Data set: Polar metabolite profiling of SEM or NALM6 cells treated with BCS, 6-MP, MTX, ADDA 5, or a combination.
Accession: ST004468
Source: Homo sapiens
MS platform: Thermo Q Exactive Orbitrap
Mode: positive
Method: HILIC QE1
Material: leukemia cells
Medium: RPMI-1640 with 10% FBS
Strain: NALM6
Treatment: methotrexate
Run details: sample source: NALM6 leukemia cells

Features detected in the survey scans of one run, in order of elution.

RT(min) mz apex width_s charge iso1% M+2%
1.87 468.973 5.4e5 14 - - -
1.87 90.064 5.0e5 13 - - -
1.87 717.525 4.6e5 11 - - -
1.87 730.571 4.3e5 11 - - -
1.87 824.649 4.0e5 14 - - -
1.87 684.201 3.6e5 8 - - -
1.87 87.061 3.1e5 8 - - -
1.87 778.536 3.0e5 6 - - -
1.87 448.232 2.4e5 19 - - -
1.87 244.088 2.2e5 21 - - -
1.90 800.613 9.8e5 14 1 38 -
1.90 818.603 9.7e5 14 1 51 -
1.90 804.552 9.5e5 17 1 75 -
1.90 342.190 9.1e5 10 - - -
1.90 798.596 8.6e5 17 1 51 -
1.90 86.951 8.4e5 14 - - -
1.90 449.148 8.3e5 10 - - -
1.90 89.842 8.3e5 14 - - -
1.90 406.999 8.2e5 10 - - -
1.90 87.511 8.1e5 16 - - -
1.90 84.283 8.0e5 14 - - -
1.90 90.066 7.8e5 16 - - -
1.90 811.666 7.7e5 13 - - -
1.90 690.540 7.7e5 14 - - -
1.90 81.506 7.1e5 16 - - -
1.90 700.570 6.9e5 11 - - -
1.90 778.572 6.8e5 17 - - -
1.90 87.175 6.3e5 14 - - -
1.90 425.010 6.1e5 8 - - -
1.90 89.840 6.0e5 14 - - -
1.90 87.509 5.9e5 16 - - -
1.90 86.950 5.9e5 14 - - -
1.90 87.623 5.6e5 13 - - -
1.90 520.508 5.2e5 16 - - -
1.90 84.396 5.1e5 14 - - -
1.90 692.295 5.1e5 10 - - -
1.90 81.504 4.9e5 14 - - -
1.90 822.597 4.8e5 14 - - -
1.90 81.618 4.6e5 13 - - -
1.90 90.177 4.3e5 11 - - -
1.90 79.841 4.1e5 10 - - -
1.90 89.953 4.1e5 13 - - -
1.90 87.063 4.0e5 11 - - -
1.90 87.174 3.6e5 11 - - -
1.90 90.176 3.2e5 8 - - -
1.90 84.732 3.2e5 6 - - -
1.90 738.541 3.1e5 13 - - -
1.90 85.394 3.0e5 8 - - -
1.90 89.952 2.9e5 11 - - -
1.90 82.954 2.5e5 8 - - -
1.90 81.617 2.4e5 8 - - -
1.90 82.951 2.0e5 8 - - -
1.93 237.111 1.1e6 6 - - -
1.93 453.368 1.0e6 11 - - -
1.93 255.122 9.4e5 10 - - -
1.93 689.557 8.9e5 14 - - -
1.93 299.161 8.9e5 10 - - -
1.93 862.625 8.4e5 17 - - -
1.93 209.117 7.7e5 11 - - -
1.93 293.174 7.7e5 10 - - -
1.93 731.604 7.4e5 16 - - -
1.93 554.286 7.1e5 10 - - -
1.93 78.174 6.9e5 16 - - -
1.93 678.469 6.8e5 13 - - -
1.93 457.302 6.5e5 11 - - -
1.93 666.432 6.0e5 11 - - -
1.93 295.190 5.9e5 11 - - -
1.93 450.306 5.5e5 6 - - -
1.93 780.587 5.5e5 17 1 57 -
1.93 680.520 5.2e5 10 - - -
1.93 466.091 5.1e5 6 - - -
1.93 78.173 4.8e5 13 - - -
1.93 824.612 4.7e5 11 - - -
1.93 465.342 4.3e5 8 - - -
1.93 82.955 4.2e5 10 - - -
1.93 764.556 3.6e5 13 - - -
1.93 87.287 3.0e5 6 - - -
1.93 87.734 2.8e5 10 - - -
1.93 612.554 2.7e5 6 - - -
1.93 79.840 2.6e5 8 - - -
1.95 477.379 4.9e5 8 - - -
1.95 221.117 4.5e5 8 - - -
1.95 251.200 4.1e5 8 - - -
1.95 729.588 3.4e5 11 - - -
1.98 675.541 9.3e5 19 1 49 -
1.98 399.393 6.9e5 10 - - -
1.98 549.977 6.7e5 8 - - -
1.98 255.158 6.3e5 11 - - -
1.98 437.373 5.8e5 10 - - -
1.98 159.065 5.6e5 13 - - -
1.98 502.039 4.8e5 17 - - -
1.98 473.082 4.8e5 8 - - -
1.98 740.556 4.3e5 13 - - -
1.98 431.383 3.8e5 35 - - -
1.98 115.075 3.5e5 17 - - -
1.98 787.663 3.3e5 16 - - -
2.00 572.333 1.0e6 11 - - -
2.00 254.211 1.0e6 10 - - -
2.00 532.083 9.8e5 8 - - -
2.00 386.020 9.3e5 10 - - -
2.00 524.334 9.2e5 11 - - -
2.00 294.227 8.6e5 10 - - -
2.00 277.200 8.5e5 11 - - -
2.00 334.310 7.4e5 14 - - -
2.00 522.319 7.0e5 13 - - -
2.00 387.192 6.9e5 11 - - -
2.00 664.455 6.8e5 35 - - -
2.00 368.263 6.2e5 10 - - -
2.00 350.304 6.1e5 14 - - -
2.00 370.331 5.8e5 11 - - -
2.00 269.210 5.6e5 10 - - -
2.00 482.323 5.6e5 14 - - -
2.00 526.292 5.6e5 10 - - -
2.00 676.453 5.4e5 8 - - -
2.00 291.252 5.3e5 8 - - -
2.00 343.187 5.3e5 8 - - -
2.00 570.354 5.3e5 10 - - -
2.00 272.185 5.3e5 8 - - -
2.00 528.308 5.3e5 10 - - -
2.00 331.001 5.2e5 6 - - -
2.00 384.295 5.0e5 8 - - -
2.00 368.315 4.6e5 13 - - -
2.00 267.195 4.5e5 10 - - -
2.00 480.307 4.5e5 10 - - -
2.00 223.168 4.2e5 6 - - -
2.00 253.179 4.0e5 8 - - -
2.00 239.163 3.9e5 10 - - -
2.00 313.320 3.9e5 8 - - -
2.00 743.539 3.8e5 16 - - -
2.00 785.649 3.5e5 13 - - -
2.03 114.037 8.7e5 10 - - -
2.03 279.179 7.9e5 8 - - -
2.03 485.357 7.9e5 13 - - -
2.03 332.069 6.8e5 8 - - -
2.03 195.137 6.6e5 17 - - -
2.03 401.340 6.6e5 11 - - -
2.03 401.108 6.2e5 8 - - -
2.03 373.061 6.1e5 8 - - -
2.03 356.013 6.0e5 11 - - -
2.03 310.221 6.0e5 8 - - -
2.03 568.338 5.7e5 10 - - -
2.03 258.206 5.3e5 10 - - -
2.03 393.122 5.3e5 8 - - -
2.03 429.085 5.1e5 14 - - -
2.03 240.195 5.0e5 10 - - -
2.03 374.362 3.7e5 22 - - -
2.03 237.184 2.9e5 10 - - -
2.06 209.153 1.1e6 16 - - -
2.06 250.062 8.6e5 10 - - -
2.06 227.164 5.7e5 10 - - -
2.06 101.059 5.5e5 11 - - -
2.06 288.252 5.0e5 10 - - -
2.06 428.384 4.3e5 13 - - -
2.08 546.354 9.8e5 11 - - -
2.08 269.138 8.3e5 10 - - -
2.08 181.158 7.8e5 11 - - -
2.08 167.106 5.6e5 10 - - -
2.08 105.033 5.3e5 13 - - -
2.08 149.132 4.6e5 11 - - -
2.08 235.153 4.5e5 8 - - -
2.08 181.122 4.4e5 10 - - -
2.08 392.028 4.0e5 6 - - -
2.08 608.388 3.9e5 17 - - -
2.08 191.142 3.4e5 6 - - -
2.11 260.185 7.0e5 16 - - -
2.11 123.080 6.1e5 17 - - -
2.11 427.095 5.8e5 6 - - -
2.11 203.061 5.6e5 40 - - -
2.11 482.359 5.5e5 10 - - -
2.11 559.058 5.2e5 8 - - -
2.11 207.159 5.1e5 6 - - -
2.11 435.042 4.9e5 8 - - -
2.11 276.195 4.7e5 72 - - -
2.11 211.132 4.3e5 8 - - -
2.11 225.195 4.3e5 8 - - -
2.11 326.253 4.1e5 6 - - -
2.11 517.120 4.1e5 10 - - -
2.11 378.169 4.0e5 40 - - -
2.11 508.375 3.7e5 10 - - -
2.11 193.122 3.7e5 8 - - -
2.11 316.320 3.6e5 10 - - -
2.11 356.167 3.2e5 10 - - -
2.11 288.216 3.1e5 8 - - -
2.14 520.333 1.0e6 10 - - -
2.14 236.047 9.4e5 8 - - -
2.14 242.174 9.3e5 13 - - -
2.14 217.106 8.3e5 6 - - -
2.14 400.243 8.2e5 10 - - -
2.14 184.169 7.8e5 13 - - -
2.14 193.158 7.3e5 17 - - -
2.14 211.169 7.1e5 16 - - -
2.14 564.358 6.5e5 8 - - -
2.14 536.096 6.3e5 10 - - -
2.14 395.995 5.3e5 35 - - -
2.14 286.248 5.1e5 8 - - -
2.14 175.148 5.0e5 21 - - -
2.14 153.091 4.6e5 6 - - -
2.14 200.164 4.6e5 14 - - -
2.14 340.211 4.5e5 8 - - -
2.14 121.101 4.3e5 13 - - -
2.14 394.106 4.3e5 8 - - -
2.14 300.216 3.5e5 16 - - -
2.14 311.113 3.4e5 13 - - -
2.16 163.132 8.7e5 6 - - -
2.16 308.232 7.5e5 10 - - -
2.16 310.110 7.3e5 87 - - -
2.16 257.222 6.8e5 10 - - -
2.16 223.107 5.8e5 6 - - -
2.16 294.115 5.5e5 103 - - -
2.16 183.101 4.0e5 11 - - -
2.16 139.075 3.1e5 10 - - -
2.19 216.159 9.7e5 6 - - -
2.19 302.195 9.6e5 8 - - -
2.19 219.056 9.4e5 21 - - -
2.19 224.028 9.1e5 6 - - -
2.19 258.169 8.4e5 11 - - -
2.19 331.139 8.2e5 16 - - -
2.19 325.048 8.1e5 8 - - -
2.19 247.087 7.2e5 45 - - -
2.19 307.091 7.0e5 10 - - -
2.19 306.053 6.7e5 6 - - -
2.19 358.064 6.7e5 8 - - -
2.19 209.091 6.5e5 16 - - -
2.19 243.206 6.2e5 6 - - -
2.19 502.242 6.1e5 83 - - -
2.19 367.005 4.6e5 8 - - -
2.19 245.102 4.4e5 11 - - -
2.19 228.159 4.3e5 8 - - -
2.19 346.156 4.1e5 6 - - -
2.19 315.144 4.1e5 8 - - -
2.19 545.042 3.6e5 6 - - -
2.22 364.059 1.1e6 14 - - -
2.22 505.112 1.0e6 6 - - -
2.22 420.028 9.9e5 6 - - -
2.22 421.135 9.8e5 11 - - -
2.22 435.150 8.7e5 14 - - -
2.22 437.075 8.3e5 11 - - -
2.22 552.091 8.1e5 6 - - -
2.22 476.075 8.1e5 6 - - -
2.22 315.263 7.5e5 6 - - -
2.22 308.087 5.4e5 16 - - -
2.22 341.170 5.2e5 11 - - -
2.22 844.651 5.2e5 29 - - -
2.22 184.133 5.1e5 11 - - -
2.22 239.138 5.1e5 70 - - -
2.22 253.118 5.0e5 21 - - -
2.22 305.076 4.3e5 10 - - -
2.22 87.511 4.2e5 27 - - -
2.22 207.137 4.0e5 13 - - -
2.22 128.070 3.3e5 79 - - -
2.22 743.575 3.1e5 13 - - -
2.24 150.078 9.0e5 16 - - -
2.24 376.005 8.7e5 11 - - -
2.24 180.101 6.4e5 11 - - -
2.24 280.092 6.4e5 14 - - -
2.24 134.079 6.3e5 14 - - -
2.24 380.108 5.9e5 11 - - -
2.24 445.176 4.5e5 99 - - -
2.24 230.092 2.9e5 10 - - -
2.27 256.174 1.0e6 14 - - -
2.27 255.060 9.7e5 10 - - -
2.27 151.050 4.7e5 10 - - -
2.27 172.133 4.2e5 52 - - -
2.27 277.042 4.1e5 11 - - -
2.27 276.097 4.0e5 17 - - -
2.30 315.009 9.2e5 16 - - -
2.30 261.048 7.6e5 27 - - -
2.30 351.082 7.6e5 24 - - -
2.30 239.046 7.4e5 14 - - -
2.30 247.118 6.1e5 21 - - -
2.30 231.123 5.9e5 16 - - -
2.30 369.038 5.6e5 19 - - -
2.30 277.081 5.4e5 27 - - -
2.30 310.248 4.4e5 14 - - -
2.30 308.069 4.0e5 13 - - -
2.30 227.019 3.2e5 11 - - -
2.32 264.097 8.9e5 14 - - -
2.32 296.123 8.8e5 25 - - -
2.32 355.171 7.2e5 14 - - -
2.32 819.639 5.0e5 14 - - -
2.32 288.289 4.1e5 24 - - -
2.32 189.063 3.7e5 14 - - -
2.32 90.066 3.3e5 21 - - -
2.32 494.085 2.6e5 10 - - -
2.35 239.102 8.1e5 49 - - -
2.35 409.030 6.4e5 13 - - -
2.35 383.155 6.4e5 13 - - -
2.35 240.152 6.1e5 11 - - -
2.35 274.273 5.3e5 19 - - -
2.35 260.102 4.7e5 13 - - -
2.35 793.555 3.5e5 13 - - -
2.35 359.370 3.4e5 38 - - -
2.35 158.096 2.3e5 11 - - -
2.38 537.190 3.7e5 79 - - -
2.38 279.158 3.4e5 73 - - -
2.38 741.524 3.1e5 19 - - -
2.40 220.071 9.9e5 22 - - -
2.40 309.107 7.7e5 32 - - -
2.40 220.107 7.0e5 24 - - -
2.40 174.148 6.6e5 17 - - -
2.40 324.090 6.0e5 24 - - -
2.40 394.070 6.0e5 29 - - -
2.40 164.081 4.5e5 16 - - -
2.40 239.165 4.2e5 6 - - -
2.40 376.059 4.1e5 25 - - -
2.40 260.063 3.7e5 13 - - -
2.40 415.966 3.6e5 10 - - -
2.40 437.166 3.3e5 32 - - -
2.40 579.029 3.0e5 8 - - -
2.40 726.538 2.8e5 8 - - -
2.43 333.155 6.6e5 27 - - -
2.43 300.289 5.9e5 21 - - -
2.43 343.077 5.0e5 25 - - -
2.43 378.169 4.0e5 60 - - -
2.43 152.070 3.8e5 27 - - -
2.43 290.113 3.4e5 17 - - -
2.46 478.090 8.3e5 35 - - -
2.46 233.091 7.6e5 25 - - -
2.46 212.149 7.3e5 10 - - -
2.46 208.015 6.7e5 14 - - -
2.46 350.097 4.5e5 25 - - -
2.46 233.103 3.9e5 8 - - -
2.46 356.036 3.7e5 10 - - -
2.46 194.081 3.0e5 11 - - -
2.46 321.118 3.0e5 11 - - -
2.48 208.107 9.9e5 38 - - -
2.48 393.068 8.0e5 13 - - -
2.48 181.097 7.5e5 14 - - -
2.48 222.087 7.0e5 16 - - -
2.48 395.053 6.9e5 21 - - -
2.48 211.107 6.2e5 27 - - -
2.48 311.087 5.1e5 22 - - -
2.48 349.150 4.9e5 17 - - -
2.48 238.064 4.1e5 10 - - -
2.48 355.076 4.1e5 19 - - -
2.48 217.108 3.3e5 16 - - -
2.48 227.175 3.2e5 10 - - -
2.48 787.662 2.3e5 13 - - -
2.51 238.118 8.2e5 19 - - -
2.51 221.169 5.8e5 17 - - -
2.51 240.180 5.8e5 13 - - -
2.51 191.081 5.4e5 16 - - -
2.51 540.135 5.2e5 6 - - -
2.51 283.078 5.2e5 65 - - -
2.51 214.107 5.0e5 11 - - -
2.51 235.107 4.9e5 13 - - -
2.51 286.055 4.9e5 11 - - -
2.51 167.066 4.8e5 13 - - -
2.51 337.102 4.5e5 40 - - -
2.51 325.066 4.2e5 11 - - -
2.51 282.278 4.2e5 13 - - -
2.51 291.095 3.5e5 19 - - -
2.51 150.068 3.3e5 11 - - -
2.51 162.054 3.3e5 6 - - -
2.51 223.071 3.1e5 35 - - -
2.51 428.384 3.0e5 25 - - -
2.51 265.081 2.9e5 16 - - -
2.51 178.159 2.9e5 19 - - -
2.51 150.127 2.8e5 65 - - -
2.53 221.055 8.2e5 24 - - -
2.53 249.086 8.1e5 27 - - -
2.53 135.055 8.1e5 30 - - -
2.53 357.136 4.7e5 6 - - -
2.53 237.086 4.6e5 46 - - -
2.53 408.139 4.2e5 19 - - -
2.53 350.156 4.1e5 65 - - -
2.53 100.112 3.6e5 62 - - -
2.53 681.482 2.7e5 29 - - -
2.56 178.061 9.0e5 11 - - -
2.56 167.138 8.9e5 6 - - -
2.56 167.093 7.9e5 11 - - -
2.56 271.054 6.5e5 13 - - -
2.56 518.256 6.1e5 38 - - -
2.56 167.095 4.5e5 14 - - -
2.56 124.075 4.4e5 8 - - -
2.56 559.057 4.3e5 17 - - -
2.56 142.122 3.5e5 32 - - -
2.56 381.170 3.3e5 57 - - -
2.56 254.084 2.8e5 11 - - -
2.56 282.115 2.7e5 33 - - -
2.56 549.054 2.4e5 10 - - -
2.59 475.073 8.1e5 17 - - -
2.59 193.077 7.6e5 14 - - -
2.59 181.026 6.9e5 8 - - -
2.59 160.075 6.8e5 10 - - -
2.59 192.076 6.1e5 22 - - -
2.59 127.086 6.0e5 11 - - -
2.59 352.059 5.5e5 24 - - -
2.59 109.076 5.2e5 25 - - -
2.59 198.076 4.4e5 56 - - -
2.59 397.088 4.0e5 40 - - -
2.59 188.128 3.9e5 35 - - -
2.59 267.116 3.9e5 17 - - -
2.59 289.129 3.7e5 16 - - -
2.59 193.158 3.3e5 38 - - -
2.59 133.085 3.1e5 21 - - -
2.59 226.082 3.0e5 10 - - -
2.59 166.086 2.6e5 14 - - -
2.61 444.379 8.6e5 81 - - -
2.61 170.117 8.2e5 30 - - -
